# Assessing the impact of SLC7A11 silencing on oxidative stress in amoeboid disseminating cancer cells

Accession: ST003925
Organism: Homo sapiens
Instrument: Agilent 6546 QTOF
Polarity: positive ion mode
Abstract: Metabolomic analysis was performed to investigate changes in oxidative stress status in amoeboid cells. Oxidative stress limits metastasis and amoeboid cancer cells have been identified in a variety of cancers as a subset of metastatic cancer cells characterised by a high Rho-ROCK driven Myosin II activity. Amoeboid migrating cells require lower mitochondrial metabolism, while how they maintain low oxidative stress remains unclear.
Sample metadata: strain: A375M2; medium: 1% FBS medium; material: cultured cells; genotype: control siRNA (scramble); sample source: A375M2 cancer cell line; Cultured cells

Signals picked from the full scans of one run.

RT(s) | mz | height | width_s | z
1170 | 1086.785 | 7.0e3 | 9 | -
1170 | 779.233 | 6.9e3 | 11 | -
1170 | 535.241 | 6.8e3 | 4 | -
1170 | 369.182 | 6.4e3 | 5 | -
1171 | 518.339 | 1.3e4 | 23 | 1
1171 | 359.213 | 1.0e4 | 7 | -
1171 | 477.207 | 9.1e3 | 5 | -
1171 | 239.087 | 6.5e3 | 4 | -
1171 | 547.399 | 6.5e3 | 29 | -
1171 | 571.379 | 6.1e3 | 7 | -
1171 | 475.295 | 5.2e3 | 29 | -
1172 | 467.201 | 1.2e4 | 4 | -
1172 | 485.227 | 9.7e3 | 5 | -
1172 | 128.025 | 6.4e3 | 40 | -
1172 | 190.130 | 6.0e3 | 4 | -
1172 | 193.121 | 5.5e3 | 9 | -
1173 | 189.126 | 2.5e4 | 7 | -
1173 | 313.233 | 2.0e4 | 17 | 1
1173 | 357.259 | 1.3e4 | 18 | -
1173 | 269.207 | 8.8e3 | 26 | -
1173 | 449.212 | 8.0e3 | 4 | -
1173 | 312.326 | 7.5e3 | 23 | -
1173 | 469.217 | 6.5e3 | 22 | -
1174 | 315.191 | 1.1e4 | 7 | -
1174 | 562.319 | 8.3e3 | 5 | -
1174 | 333.202 | 7.5e3 | 47 | -
1174 | 1014.693 | 7.4e3 | 24 | -
1174 | 334.169 | 7.0e3 | 27 | -
1174 | 398.275 | 6.2e3 | 26 | -
1174 | 557.392 | 6.1e3 | 8 | -
1174 | 523.226 | 5.6e3 | 12 | -
1174 | 669.320 | 5.4e3 | 4 | -
1174 | 205.157 | 5.4e3 | 47 | -
1174 | 491.222 | 5.2e3 | 7 | -
1174 | 283.261 | 5.2e3 | 28 | -
1174 | 349.233 | 5.1e3 | 31 | -
1175 | 270.278 | 2.5e4 | 13 | 1
1175 | 270.241 | 2.3e4 | 6 | -
1175 | 330.262 | 1.6e4 | 5 | -
1175 | 693.311 | 1.1e4 | 8 | -
1175 | 539.316 | 7.8e3 | 7 | -
1175 | 355.264 | 7.4e3 | 31 | -
1175 | 885.569 | 7.3e3 | 9 | -
1175 | 571.370 | 7.2e3 | 21 | -
1175 | 293.207 | 6.7e3 | 18 | -
1175 | 396.260 | 6.1e3 | 35 | -
1175 | 807.566 | 5.6e3 | 18 | -
1175 | 837.338 | 5.6e3 | 4 | -
1175 | 429.277 | 5.4e3 | 7 | -
1175 | 517.414 | 5.2e3 | 13 | -
1176 | 318.239 | 2.1e4 | 13 | 1
1176 | 322.270 | 8.7e3 | 5 | -
1176 | 564.373 | 7.0e3 | 34 | -
1176 | 571.383 | 5.9e3 | 26 | -
1176 | 721.502 | 5.5e3 | 27 | -
1176 | 307.187 | 5.1e3 | 34 | -
1177 | 353.113 | 1.4e4 | 6 | -
1177 | 376.316 | 1.1e4 | 17 | -
1177 | 457.273 | 1.1e4 | 6 | -
1177 | 518.843 | 6.7e3 | 9 | -
1177 | 371.220 | 6.6e3 | 24 | -
1177 | 338.235 | 5.7e3 | 28 | -
1177 | 785.582 | 5.4e3 | 7 | -
1177 | 263.235 | 5.1e3 | 30 | -
1178 | 556.272 | 2.5e4 | 5 | 1
1178 | 495.297 | 2.0e4 | 23 | 1
1178 | 1035.377 | 1.6e4 | 5 | 1
1178 | 385.197 | 1.0e4 | 8 | -
1178 | 273.089 | 9.5e3 | 4 | -
1178 | 219.136 | 5.9e3 | 5 | -
1178 | 339.248 | 5.6e3 | 26 | -
1179 | 537.904 | 1.7e4 | 6 | -
1179 | 175.111 | 1.4e4 | 7 | -
1179 | 471.289 | 1.2e4 | 9 | -
1179 | 473.315 | 1.2e4 | 24 | -
1179 | 539.902 | 1.1e4 | 5 | -
1179 | 133.100 | 9.4e3 | 7 | -
1179 | 595.240 | 7.7e3 | 8 | -
1179 | 559.450 | 7.5e3 | 8 | 1
1179 | 165.053 | 7.2e3 | 5 | -
1179 | 927.384 | 7.0e3 | 7 | 1
1179 | 600.310 | 6.9e3 | 4 | -
1179 | 558.447 | 6.2e3 | 6 | -
1179 | 108.044 | 6.1e3 | 37 | -
1179 | 313.309 | 5.5e3 | 12 | -
1180 | 435.196 | 2.5e4 | 6 | -
1180 | 614.511 | 2.4e4 | 7 | 1
1180 | 179.105 | 2.2e4 | 8 | -
1180 | 209.152 | 1.9e4 | 8 | -
1180 | 354.981 | 1.3e4 | 6 | -
1180 | 841.544 | 1.2e4 | 9 | -
1180 | 575.331 | 1.2e4 | 5 | -
1180 | 336.216 | 1.0e4 | 6 | -
1180 | 651.274 | 8.0e3 | 7 | -
1180 | 383.180 | 6.8e3 | 7 | -
1180 | 327.172 | 6.5e3 | 10 | -
1180 | 842.350 | 5.2e3 | 5 | -
1181 | 367.165 | 2.3e4 | 12 | 1
1181 | 845.518 | 1.2e4 | 5 | -
1181 | 585.258 | 1.0e4 | 5 | -
1181 | 459.236 | 8.0e3 | 5 | -
1181 | 423.248 | 7.8e3 | 4 | -
1181 | 477.274 | 6.0e3 | 10 | -
1181 | 273.165 | 5.5e3 | 58 | -
1181 | 601.335 | 5.4e3 | 20 | -
1182 | 969.663 | 1.7e4 | 19 | -
1182 | 320.254 | 1.2e4 | 14 | -
1182 | 851.552 | 5.4e3 | 77 | -
1182 | 349.233 | 5.2e3 | 6 | -
1183 | 797.519 | 1.6e4 | 7 | 1
1183 | 454.290 | 1.1e4 | 7 | -
1183 | 841.349 | 1.1e4 | 8 | -
1183 | 460.412 | 1.1e4 | 9 | -
1183 | 394.326 | 6.4e3 | 4 | -
1183 | 613.336 | 6.0e3 | 12 | -
1183 | 485.378 | 5.9e3 | 18 | -
1183 | 349.118 | 5.9e3 | 7 | -
1184 | 384.216 | 1.5e4 | 7 | -
1184 | 345.183 | 1.2e4 | 7 | -
1184 | 571.218 | 9.6e3 | 6 | -
1184 | 879.513 | 8.2e3 | 4 | -
1184 | 476.272 | 8.0e3 | 7 | -
1185 | 801.493 | 1.5e4 | 6 | 1
1185 | 147.080 | 7.9e3 | 6 | -
1185 | 548.330 | 6.7e3 | 7 | -
1185 | 485.357 | 6.4e3 | 11 | -
1185 | 457.364 | 5.3e3 | 13 | -
1186 | 499.221 | 1.3e4 | 5 | -
1186 | 970.668 | 9.0e3 | 21 | 1
1186 | 322.270 | 8.9e3 | 5 | -
1186 | 379.244 | 5.5e3 | 24 | -
1187 | 366.137 | 2.3e4 | 11 | -
1187 | 753.493 | 1.9e4 | 7 | 1
1187 | 752.511 | 8.7e3 | 4 | -
1187 | 408.307 | 8.4e3 | 17 | -
1187 | 679.330 | 7.9e3 | 6 | -
1187 | 570.313 | 6.7e3 | 11 | -
1187 | 838.557 | 5.7e3 | 9 | -
1187 | 363.214 | 5.4e3 | 12 | -
1188 | 757.466 | 2.1e4 | 6 | 1
1188 | 613.294 | 1.6e4 | 5 | -
1188 | 530.421 | 1.0e4 | 4 | -
1188 | 443.259 | 9.2e3 | 7 | -
1188 | 389.170 | 8.9e3 | 5 | -
1188 | 517.414 | 6.6e3 | 22 | -
1188 | 453.262 | 6.4e3 | 13 | -
1188 | 367.187 | 6.3e3 | 5 | -
1188 | 663.459 | 5.8e3 | 5 | -
1188 | 676.676 | 5.3e3 | 14 | -
1188 | 663.331 | 5.1e3 | 6 | -
1189 | 437.191 | 1.9e4 | 5 | -
1189 | 327.214 | 7.5e3 | 4 | -
1189 | 515.259 | 7.0e3 | 6 | -
1189 | 444.294 | 6.9e3 | 4 | -
1189 | 425.229 | 5.8e3 | 9 | -
1190 | 458.284 | 1.0e4 | 5 | -
1190 | 708.484 | 8.1e3 | 4 | -
1190 | 704.512 | 7.2e3 | 4 | -
1190 | 841.039 | 6.0e3 | 18 | -
1190 | 567.386 | 5.2e3 | 7 | -
1191 | 565.295 | 1.7e4 | 6 | -
1191 | 526.274 | 1.4e4 | 5 | -
1191 | 487.185 | 1.0e4 | 4 | -
1191 | 680.301 | 9.5e3 | 4 | -
1191 | 887.389 | 7.9e3 | 7 | -
1192 | 1107.450 | 1.7e4 | 5 | 1
1192 | 281.220 | 1.4e4 | 6 | -
1192 | 1019.603 | 1.1e4 | 5 | -
1192 | 634.454 | 5.6e3 | 35 | -
1192 | 371.275 | 5.5e3 | 10 | -
1192 | 1011.768 | 5.3e3 | 8 | -
1193 | 370.214 | 7.2e3 | 5 | -
1194 | 237.110 | 1.5e4 | 5 | -
1194 | 571.369 | 7.1e3 | 5 | -
1194 | 661.487 | 5.5e3 | 4 | -
1195 | 565.229 | 1.8e4 | 9 | -
1195 | 425.335 | 5.6e3 | 4 | -
